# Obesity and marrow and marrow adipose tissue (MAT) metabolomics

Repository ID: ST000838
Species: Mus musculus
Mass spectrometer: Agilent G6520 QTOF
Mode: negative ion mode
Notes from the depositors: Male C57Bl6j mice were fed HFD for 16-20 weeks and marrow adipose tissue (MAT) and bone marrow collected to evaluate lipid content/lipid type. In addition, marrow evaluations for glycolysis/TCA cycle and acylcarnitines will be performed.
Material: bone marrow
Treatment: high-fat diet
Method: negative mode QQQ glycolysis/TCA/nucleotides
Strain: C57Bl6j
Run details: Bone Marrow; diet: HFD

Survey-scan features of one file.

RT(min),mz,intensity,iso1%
12.14,693.028,3.5e3,-
12.14,715.008,2.8e3,26
12.14,595.968,2.5e3,-
12.14,536.048,2.3e3,26
12.14,788.948,1.3e3,-
12.14,886.006,1.2e3,-
12.16,442.071,5.6e3,20
12.16,486.035,4.9e3,21
12.16,522.032,4.3e3,22
12.16,523.995,4.2e3,-
12.16,611.946,2.3e3,-
12.16,716.976,1.8e3,-
12.16,155.015,1.8e3,-
12.16,729.024,1.8e3,26
12.16,657.028,1.7e3,35
12.16,700.997,1.6e3,-
12.16,907.986,1.5e3,-
12.16,958.522,1.3e3,81
12.18,502.010,6.3e3,18
12.18,538.006,6.2e3,17
12.18,71.014,3.7e3,-
12.18,514.066,3.6e3,20
12.18,679.011,2.6e3,30
12.18,305.024,2.5e3,-
12.18,480.027,2.5e3,-
12.18,458.046,2.4e3,-
12.18,707.043,2.3e3,23
12.18,724.983,1.7e3,-
12.18,691.066,1.3e3,-
12.18,555.964,1.3e3,-
12.19,251.988,4.5e3,-
12.19,517.991,3.6e3,-
12.19,539.974,2.5e3,-
12.19,362.006,2.5e3,-
12.19,694.990,2.4e3,-
12.19,510.018,2.0e3,-
12.19,671.044,1.8e3,-
12.19,673.004,1.4e3,-
12.19,613.931,1.4e3,-
12.19,710.975,1.3e3,-
12.19,533.988,1.3e3,-
12.21,553.983,3.9e3,19
12.21,744.999,2.0e3,34
12.21,687.021,1.6e3,-
12.23,362.973,5.5e3,-
12.23,530.040,4.5e3,19
12.23,548.105,3.3e3,-
12.23,709.003,2.9e3,-
12.23,730.985,2.5e3,-
12.23,494.042,2.4e3,22
12.23,289.058,2.3e3,-
12.23,496.005,1.6e3,-
12.23,746.961,1.5e3,-
12.23,583.964,1.3e3,-
12.24,532.001,4.4e3,-
12.24,304.028,2.6e3,-
12.24,340.026,2.2e3,-
12.24,804.926,1.7e3,-
12.24,391.140,1.3e3,-
12.24,209.978,1.2e3,-
12.26,227.949,5.1e3,-
12.26,420.947,2.5e3,-
12.26,589.962,1.4e3,-
12.26,569.967,1.3e3,-
12.26,547.985,1.3e3,-
12.28,303.234,2.8e3,29
12.28,494.893,1.4e3,-
12.29,418.965,4.3e3,-
12.29,285.916,1.9e3,-
12.29,609.982,1.7e3,-
12.29,723.018,1.6e3,-
12.29,641.933,1.5e3,-
12.31,436.935,1.8e3,-
12.31,508.892,1.5e3,-
12.34,227.978,4.0e3,-
12.34,567.998,3.5e3,21
12.34,552.023,3.3e3,-
12.34,546.015,3.2e3,24
12.34,759.012,1.6e3,-
12.36,315.897,1.4e3,-
12.36,273.995,1.3e3,-
12.38,412.117,1.9e3,-
12.38,774.991,1.3e3,33
12.39,474.965,1.2e3,-
12.41,417.004,3.7e3,-
12.43,623.996,3.2e3,-
12.43,283.950,2.6e3,-
12.43,492.933,2.0e3,-
12.43,757.054,1.6e3,-
12.43,415.012,1.5e3,-
12.43,617.988,1.4e3,-
12.43,273.993,1.3e3,-
12.44,655.944,5.3e3,19
12.44,228.049,4.8e3,-
12.44,129.035,4.2e3,-
12.44,528.081,3.9e3,28
12.44,773.028,3.0e3,29
12.44,550.063,2.7e3,-
12.44,223.994,2.6e3,-
12.44,208.021,2.5e3,-
